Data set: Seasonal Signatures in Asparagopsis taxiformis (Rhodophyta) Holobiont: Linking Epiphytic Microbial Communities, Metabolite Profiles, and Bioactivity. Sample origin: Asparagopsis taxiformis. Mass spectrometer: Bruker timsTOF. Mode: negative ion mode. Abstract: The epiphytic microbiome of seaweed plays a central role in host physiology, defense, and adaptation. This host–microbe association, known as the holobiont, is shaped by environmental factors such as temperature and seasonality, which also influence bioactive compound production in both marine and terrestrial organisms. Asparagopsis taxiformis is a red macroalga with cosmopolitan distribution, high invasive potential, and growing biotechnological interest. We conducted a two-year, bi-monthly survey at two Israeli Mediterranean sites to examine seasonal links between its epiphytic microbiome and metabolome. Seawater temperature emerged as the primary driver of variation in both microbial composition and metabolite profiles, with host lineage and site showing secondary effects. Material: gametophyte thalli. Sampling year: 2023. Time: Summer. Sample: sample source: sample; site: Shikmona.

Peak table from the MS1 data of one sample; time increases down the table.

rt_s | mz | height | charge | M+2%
429 | 709.3479 | 6.0e3 | - | -
431 | 397.2266 | 8.9e3 | - | -
432 | 293.1791 | 3.4e4 | 1 | -
432 | 605.3542 | 2.5e4 | 1 | -
433 | 421.2264 | 5.3e4 | 1 | -
433 | 685.3796 | 5.6e3 | 1 | -
434 | 295.2282 | 2.4e4 | 1 | -
436 | 249.1862 | 1.4e4 | - | -
436 | 343.1915 | 6.7e3 | - | -
438 | 653.3216 | 8.5e3 | - | -
439 | 299.2593 | 1.1e4 | 1 | -
444 | 339.2000 | 8.0e4 | 1 | 5
444 | 225.1860 | 1.0e4 | 1 | -
444 | 653.3752 | 8.4e3 | 1 | -
444 | 713.3966 | 6.6e3 | - | -
444 | 461.1734 | 5.4e3 | - | -
445 | 459.1751 | 5.2e3 | - | -
446 | 319.2284 | 8.5e3 | 1 | -
448 | 401.3063 | 4.8e3 | - | -
449 | 337.2059 | 1.6e4 | - | -
449 | 343.2495 | 7.2e3 | - | -
450 | 213.1862 | 3.7e4 | 1 | -
452 | 705.3527 | 5.4e3 | - | -
452 | 549.3287 | 4.8e3 | - | -
453 | 489.3073 | 5.6e3 | - | -
456 | 569.6222 | 9.2e3 | - | -
456 | 275.2021 | 7.3e3 | - | -
458 | 381.2318 | 1.0e4 | - | -
459 | 473.2828 | 2.0e4 | 1 | -
459 | 313.2389 | 9.3e3 | - | -
460 | 297.2440 | 2.4e4 | 1 | -
461 | 377.2463 | 1.4e4 | 1 | -
461 | 321.2438 | 7.2e3 | 1 | -
463 | 251.2020 | 2.9e4 | 1 | -
463 | 459.3115 | 8.8e3 | - | -
463 | 425.2578 | 4.7e3 | - | -
464 | 321.2106 | 6.3e3 | - | -
465 | 299.2020 | 2.5e5 | 1 | 3
465 | 623.4168 | 3.3e4 | 1 | 10
465 | 368.3172 | 9.2e3 | - | -
468 | 289.0098 | 1.7e4 | - | -
469 | 435.2067 | 1.3e4 | 2 | -
469 | 299.2594 | 1.3e4 | 1 | -
472 | 233.1551 | 3.1e4 | 1 | -
472 | 239.2020 | 1.8e4 | 1 | -
473 | 309.2439 | 9.0e3 | 1 | -
473 | 391.2500 | 6.5e3 | - | -
473 | 433.2598 | 4.9e3 | - | -
474 | 255.2333 | 4.5e4 | 1 | -
474 | 415.3221 | 7.6e3 | 1 | -
476 | 419.2806 | 1.0e4 | - | -
478 | 227.2018 | 1.4e6 | 1 | 1
478 | 301.2175 | 4.4e5 | 1 | 2
478 | 257.2279 | 1.9e4 | 1 | -
480 | 491.3228 | 2.0e5 | 1 | 5
480 | 551.3439 | 1.9e5 | 1 | 6
480 | 537.3285 | 2.8e4 | 1 | -
480 | 513.3047 | 2.2e4 | 1 | -
480 | 447.2750 | 1.9e4 | - | -
480 | 527.2994 | 1.9e4 | 1 | 33
480 | 619.2349 | 6.2e3 | - | -
480 | 557.4971 | 5.9e3 | 1 | -
480 | 337.2022 | 5.0e3 | - | -
480 | 253.0931 | 5.0e3 | - | -
484 | 627.2967 | 4.9e3 | - | -
485 | 277.2177 | 5.5e4 | 1 | -
485 | 623.3208 | 1.6e4 | 1 | 34
485 | 443.3015 | 5.6e3 | 1 | -
486 | 393.2645 | 8.6e3 | 1 | -
486 | 250.1451 | 4.6e3 | - | -
488 | 327.2905 | 1.2e4 | 1 | -
490 | 403.0038 | 5.7e4 | 2 | -
490 | 402.0049 | 4.9e4 | 2 | -
490 | 404.0026 | 3.2e4 | 2 | -
490 | 449.2220 | 2.2e4 | 2 | -
490 | 401.0063 | 1.9e4 | 2 | -
490 | 461.3300 | 1.5e4 | 1 | -
490 | 405.0012 | 1.1e4 | - | -
491 | 577.3593 | 2.4e4 | 1 | -
491 | 517.3381 | 2.3e4 | 1 | -
493 | 493.3566 | 1.5e4 | 1 | -
493 | 666.0592 | 7.7e3 | - | -
494 | 645.3853 | 9.0e3 | 1 | -
494 | 405.2784 | 8.4e3 | - | -
496 | 253.2174 | 6.8e5 | 1 | -
496 | 481.2993 | 6.9e3 | 1 | -
496 | 583.5126 | 6.2e3 | 1 | -
497 | 205.1598 | 2.0e5 | 1 | -
498 | 449.3304 | 8.8e4 | 1 | 7
502 | 291.1968 | 1.3e4 | - | -
502 | 456.2299 | 1.3e4 | 2 | -
502 | 281.2487 | 1.2e4 | 1 | -
504 | 396.3484 | 5.9e3 | - | -
506 | 303.2330 | 6.8e5 | 1 | 3
506 | 475.3455 | 3.2e4 | 1 | 7
506 | 259.2431 | 7.8e3 | - | -
508 | 241.2173 | 4.7e5 | 1 | 2
508 | 571.5126 | 6.0e3 | 1 | -
511 | 463.2885 | 2.5e4 | 1 | -
511 | 414.9060 | 2.3e4 | - | -
512 | 279.2331 | 3.5e5 | 1 | -
512 | 353.3062 | 2.8e4 | 1 | -
512 | 477.3040 | 2.5e4 | 1 | -
512 | 507.3714 | 5.1e3 | - | -
514 | 649.3801 | 1.5e4 | 1 | -
514 | 589.3590 | 7.0e3 | - | -
515 | 433.3324 | 1.2e4 | 1 | -
515 | 325.2857 | 6.6e3 | - | -
515 | 341.3062 | 5.8e3 | - | -
518 | 301.2174 | 1.3e5 | 1 | -
518 | 329.2491 | 1.8e4 | 1 | -
518 | 649.1276 | 1.2e4 | - | -
518 | 651.1251 | 8.2e3 | - | -
518 | 647.1301 | 6.7e3 | - | -
518 | 463.3426 | 4.9e3 | - | -
522 | 477.3619 | 9.9e4 | 1 | 7
522 | 477.3044 | 7.5e4 | 1 | 7
522 | 439.3066 | 1.2e4 | 1 | -
522 | 484.3058 | 8.1e3 | - | -
522 | 337.2752 | 6.0e3 | - | -
522 | 675.3959 | 5.5e3 | - | -
523 | 465.3043 | 1.9e5 | 1 | -
523 | 267.2332 | 1.1e5 | 1 | -
524 | 305.1977 | 6.1e4 | 1 | 8
524 | 683.4379 | 1.8e4 | 1 | -
524 | 395.2439 | 7.0e3 | - | -
526 | 412.3433 | 1.7e4 | - | -
526 | 669.4582 | 1.5e4 | 1 | -
526 | 352.3222 | 1.4e4 | - | -
526 | 351.2909 | 1.3e4 | 1 | -
526 | 679.3912 | 8.5e3 | - | -
526 | 549.3833 | 8.2e3 | - | -
528 | 534.3025 | 6.3e3 | - | -
528 | 341.2696 | 4.8e3 | - | -
529 | 305.2490 | 1.1e5 | 1 | -
529 | 690.2834 | 1.3e4 | 1 | -
529 | 317.2489 | 6.7e3 | - | -
531 | 479.3203 | 8.4e4 | 1 | 4
531 | 447.3481 | 4.1e4 | 1 | -
533 | 701.4119 | 4.5e4 | 1 | 13
533 | 641.3906 | 1.6e4 | 1 | -
533 | 687.3966 | 1.3e4 | 1 | -
533 | 677.3680 | 6.1e3 | - | -
535 | 491.3207 | 4.7e4 | 1 | -
535 | 715.4279 | 1.7e4 | 1 | -
535 | 695.4233 | 7.5e3 | - | -
535 | 439.1718 | 6.6e3 | - | -
537 | 255.2334 | 1.7e7 | 1 | 2
537 | 585.5286 | 1.3e5 | 1 | 11
537 | 255.7123 | 4.2e4 | - | -
537 | 511.4732 | 3.8e4 | - | -
537 | 255.4713 | 2.8e4 | - | -
537 | 255.6888 | 2.7e4 | - | -
537 | 255.4975 | 2.1e4 | - | -
537 | 561.4381 | 2.0e4 | 1 | 23
537 | 255.5101 | 1.7e4 | - | -
537 | 377.3059 | 1.7e4 | - | -
537 | 729.6257 | 1.6e4 | 1 | 21
537 | 255.5510 | 1.5e4 | - | -
537 | 255.5714 | 1.5e4 | - | -
537 | 896.5428 | 1.5e4 | - | -
537 | 255.6735 | 1.4e4 | - | -
537 | 255.6388 | 1.4e4 | - | -
537 | 255.6035 | 1.4e4 | - | -
537 | 255.6586 | 1.4e4 | - | -
537 | 255.5324 | 1.3e4 | - | -
537 | 337.2363 | 1.3e4 | - | -
537 | 323.2210 | 1.1e4 | - | -
537 | 663.5061 | 1.1e4 | 1 | -
537 | 255.7536 | 8.8e3 | - | -
537 | 293.2491 | 8.8e3 | - | -
537 | 256.1251 | 8.5e3 | - | -
537 | 255.8355 | 8.1e3 | - | -
537 | 345.0725 | 8.0e3 | - | -
537 | 621.4046 | 6.9e3 | 1 | -
537 | 655.4072 | 5.9e3 | 1 | -
537 | 658.2780 | 5.2e3 | 1 | -
539 | 549.3835 | 2.8e4 | 1 | -
539 | 590.4465 | 2.5e4 | 1 | -
541 | 707.4408 | 1.2e4 | - | -
541 | 855.4939 | 4.9e3 | 1 | -
542 | 355.3221 | 2.3e5 | 1 | 4
542 | 493.3359 | 6.6e4 | 1 | -
544 | 576.4302 | 5.3e3 | - | -
544 | 516.2884 | 4.8e3 | 1 | -
546 | 303.2333 | 2.2e5 | 1 | -
546 | 505.3933 | 8.6e4 | 1 | 8
546 | 331.2645 | 6.5e4 | 1 | -
546 | 477.3588 | 3.5e4 | 1 | -
546 | 588.4300 | 1.6e4 | 1 | -
546 | 633.5278 | 8.6e3 | 1 | -
548 | 651.4478 | 2.7e4 | 1 | -
548 | 637.4324 | 6.8e3 | 1 | -
548 | 587.4535 | 6.0e3 | - | -
548 | 680.3181 | 5.6e3 | - | -
548 | 349.2368 | 4.8e3 | - | -
550 | 281.2489 | 4.2e6 | 1 | 2
550 | 655.4216 | 6.2e4 | 1 | -
550 | 611.5438 | 5.9e4 | 1 | 13
550 | 563.3987 | 4.2e4 | 1 | 10
